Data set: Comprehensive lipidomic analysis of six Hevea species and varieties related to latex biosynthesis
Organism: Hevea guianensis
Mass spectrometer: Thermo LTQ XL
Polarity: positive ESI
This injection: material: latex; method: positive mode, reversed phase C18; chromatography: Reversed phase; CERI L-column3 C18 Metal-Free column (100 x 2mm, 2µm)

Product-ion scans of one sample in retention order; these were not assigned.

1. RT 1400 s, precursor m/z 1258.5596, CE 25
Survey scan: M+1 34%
m/z	I(rel)
189.0585	52
536.3553	50
647.4710	999
663.8616	48
1129.8998	95
1192.0922	53
1213.8462	47

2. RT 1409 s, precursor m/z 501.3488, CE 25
m/z	I(rel)
148.1484	342
178.9516	379
347.1771	873
364.2281	365
388.7708	395
403.2379	610
407.2308	694
459.3021	999

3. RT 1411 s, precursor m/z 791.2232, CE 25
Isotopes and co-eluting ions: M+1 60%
m/z	I(rel)
121.0277	843
213.0535	560
281.1993	146
357.0652	141
548.3253	129
580.8293	143
647.4817	265
787.4445	147
789.2089	346
791.2225	999

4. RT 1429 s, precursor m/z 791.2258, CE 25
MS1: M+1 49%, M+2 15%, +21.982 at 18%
m/z	I(rel)
121.0277	707
132.8460	83
201.2389	84
213.0540	472
254.2129	82
512.0179	85
647.4803	183
697.1694	120
789.2113	242
791.2222	999

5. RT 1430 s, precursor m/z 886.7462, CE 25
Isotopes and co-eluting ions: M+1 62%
m/z	I(rel)
121.0271	999
165.8304	586
213.0549	846
334.0110	547
425.9085	613
509.7208	663
556.4994	545
765.2399	597
884.2540	997

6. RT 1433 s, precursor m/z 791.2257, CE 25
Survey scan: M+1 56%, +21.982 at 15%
m/z	I(rel)
121.0279	775
178.1533	83
213.0538	606
276.9509	88
400.9482	91
594.6179	92
647.4749	108
789.2051	233
791.2224	999

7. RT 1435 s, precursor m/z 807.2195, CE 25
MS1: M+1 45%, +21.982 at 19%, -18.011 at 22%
m/z	I(rel)
211.1251	127
213.0539	857
317.9597	144
387.7816	129
443.7783	144
566.1414	140
609.5792	140
610.1281	129
647.4697	172
789.2075	999

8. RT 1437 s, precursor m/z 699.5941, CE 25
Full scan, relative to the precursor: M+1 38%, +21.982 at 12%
m/z	I(rel)
105.0003	507
121.0280	869
147.0470	205
334.8099	106
345.8968	94
357.2745	110
376.3422	105
429.3025	455
697.1821	449
699.5938	999

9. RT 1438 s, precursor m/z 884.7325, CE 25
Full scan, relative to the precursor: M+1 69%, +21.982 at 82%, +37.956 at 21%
m/z	I(rel)
121.0278	999
213.0539	874
244.2418	206
297.9924	232
410.4561	180
537.4717	198
681.0878	215
811.2025	178

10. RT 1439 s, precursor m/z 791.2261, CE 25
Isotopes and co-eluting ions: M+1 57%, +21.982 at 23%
m/z	I(rel)
121.0278	973
128.9525	87
188.9492	84
213.0542	517
495.6930	88
510.5865	104
662.4763	86
697.1819	169
789.2040	245
791.2241	999

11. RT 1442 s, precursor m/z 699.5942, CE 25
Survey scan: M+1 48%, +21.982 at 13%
m/z	I(rel)
105.0003	341
111.1167	172
121.0280	666
147.0467	363
165.0576	169
196.0970	82
429.3033	338
545.6825	86
697.1794	209
699.5935	999

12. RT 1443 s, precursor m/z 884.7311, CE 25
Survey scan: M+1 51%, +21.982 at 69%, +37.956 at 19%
m/z	I(rel)
115.9012	186
121.0277	981
131.9370	207
138.8835	209
156.8822	219
213.0535	999
350.8056	195

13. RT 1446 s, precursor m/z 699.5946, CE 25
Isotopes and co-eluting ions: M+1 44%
m/z	I(rel)
105.0001	347
111.1164	135
121.0280	999
147.0472	147
149.1966	111
165.0583	135
357.2814	165
429.3055	409
697.1833	322
699.5962	897

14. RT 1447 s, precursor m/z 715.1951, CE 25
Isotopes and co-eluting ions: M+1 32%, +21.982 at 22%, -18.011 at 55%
m/z	I(rel)
121.0281	798
128.0316	83
176.8760	92
260.9374	97
287.2925	83
350.2679	110
366.3106	91
454.4784	92
468.0529	89
697.1841	999

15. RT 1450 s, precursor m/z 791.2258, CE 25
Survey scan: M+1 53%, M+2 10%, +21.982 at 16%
m/z	I(rel)
121.0277	862
213.0533	590
240.1651	78
316.2038	85
415.4359	82
437.0168	92
622.5906	87
697.1824	139
789.2083	248
791.2226	999

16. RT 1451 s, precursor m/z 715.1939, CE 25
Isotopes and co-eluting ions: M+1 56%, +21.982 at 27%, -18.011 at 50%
m/z	I(rel)
121.0279	999
121.1444	108
188.9130	119
207.0965	115
307.2466	106
403.4711	101
603.3712	99
619.5385	111
619.9471	116
697.1849	897

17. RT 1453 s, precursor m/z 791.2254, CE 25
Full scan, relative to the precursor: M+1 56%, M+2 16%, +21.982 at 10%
m/z	I(rel)
121.0278	926
197.0589	103
213.0542	469
215.8820	92
332.8123	100
450.2116	87
516.7924	90
728.9095	90
789.2056	350
791.2252	999

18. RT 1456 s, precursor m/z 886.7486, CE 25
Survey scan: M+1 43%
m/z	I(rel)
121.0277	776
139.0207	270
170.2074	260
173.8516	301
213.0534	562
247.0502	279
277.8331	290
525.6605	274
806.3835	275
884.2526	999

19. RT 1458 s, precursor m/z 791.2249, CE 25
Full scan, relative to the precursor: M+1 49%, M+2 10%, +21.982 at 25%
m/z	I(rel)
121.0278	999
213.0548	480
230.9991	89
409.0990	115
441.8207	92
448.4340	92
519.2383	100
697.1809	149
789.2075	353
791.2252	959

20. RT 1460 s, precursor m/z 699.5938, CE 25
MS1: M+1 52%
m/z	I(rel)
121.0279	999
222.7462	123
323.6840	114
428.6800	123
487.8426	141
623.9998	119
624.0407	120
684.5760	127
697.1786	322
699.5878	282

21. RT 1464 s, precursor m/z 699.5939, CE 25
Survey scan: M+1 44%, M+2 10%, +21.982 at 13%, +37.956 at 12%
m/z	I(rel)
113.9022	106
121.0278	999
203.7813	106
294.0590	112
348.6827	110
386.3135	125
477.8328	111
689.6991	117
697.1816	426
699.5965	206

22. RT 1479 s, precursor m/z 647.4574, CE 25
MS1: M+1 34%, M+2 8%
m/z	I(rel)
216.7893	74
296.7388	64
355.0305	66
402.6515	69
411.6612	83
417.6516	74
540.9252	70
647.4569	999

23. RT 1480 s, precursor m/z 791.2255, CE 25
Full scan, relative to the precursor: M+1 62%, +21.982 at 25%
m/z	I(rel)
118.8698	81
121.0276	841
197.0564	85
213.0538	474
337.3320	74
686.1956	76
697.1808	186
774.5989	73
789.2033	293
791.2235	999

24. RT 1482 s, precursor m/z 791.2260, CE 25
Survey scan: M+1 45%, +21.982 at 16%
m/z	I(rel)
120.0980	89
121.0278	999
213.0544	649
214.0572	98
219.8757	86
275.1986	90
439.7602	86
697.1924	156
789.2032	239
791.2244	990

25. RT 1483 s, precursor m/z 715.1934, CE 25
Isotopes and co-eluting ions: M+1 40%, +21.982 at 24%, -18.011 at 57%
m/z	I(rel)
121.0280	935
162.9933	115
248.0106	108
256.8452	103
269.7603	120
333.2213	111
397.0454	101
605.8018	104
697.1857	999
709.3695	112

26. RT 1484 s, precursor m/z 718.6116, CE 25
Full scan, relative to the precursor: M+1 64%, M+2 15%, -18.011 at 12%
m/z	I(rel)
105.1032	930
182.8631	571
184.0802	593
229.1779	685
294.8800	616
298.3597	635
397.4765	551
512.7933	673
544.4050	720
699.1866	999

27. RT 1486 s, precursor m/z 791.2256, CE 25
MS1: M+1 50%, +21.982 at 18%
m/z	I(rel)
116.9201	67
121.0276	740
213.0545	419
221.0463	73
380.2022	71
460.7300	72
691.1826	70
697.1849	119
789.2129	249
791.2230	999

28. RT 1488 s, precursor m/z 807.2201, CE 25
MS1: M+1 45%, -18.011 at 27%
m/z	I(rel)
126.0076	116
169.9396	114
187.8646	114
213.0536	999
329.3349	105
374.7424	112
383.4719	128
557.1944	121
658.4737	119
789.2062	815

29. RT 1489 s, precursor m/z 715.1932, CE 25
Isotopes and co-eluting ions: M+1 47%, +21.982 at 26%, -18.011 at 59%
m/z	I(rel)
108.8495	95
121.0279	929
173.8979	95
197.1836	100
290.8338	91
319.9125	120
528.1183	101
604.2947	100
681.2032	99
697.1861	999

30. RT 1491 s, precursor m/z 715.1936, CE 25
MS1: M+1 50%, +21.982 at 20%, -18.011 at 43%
m/z	I(rel)
121.0279	712
206.7831	76
249.9387	81
469.5431	91
650.9197	94
697.1819	999
713.2158	115
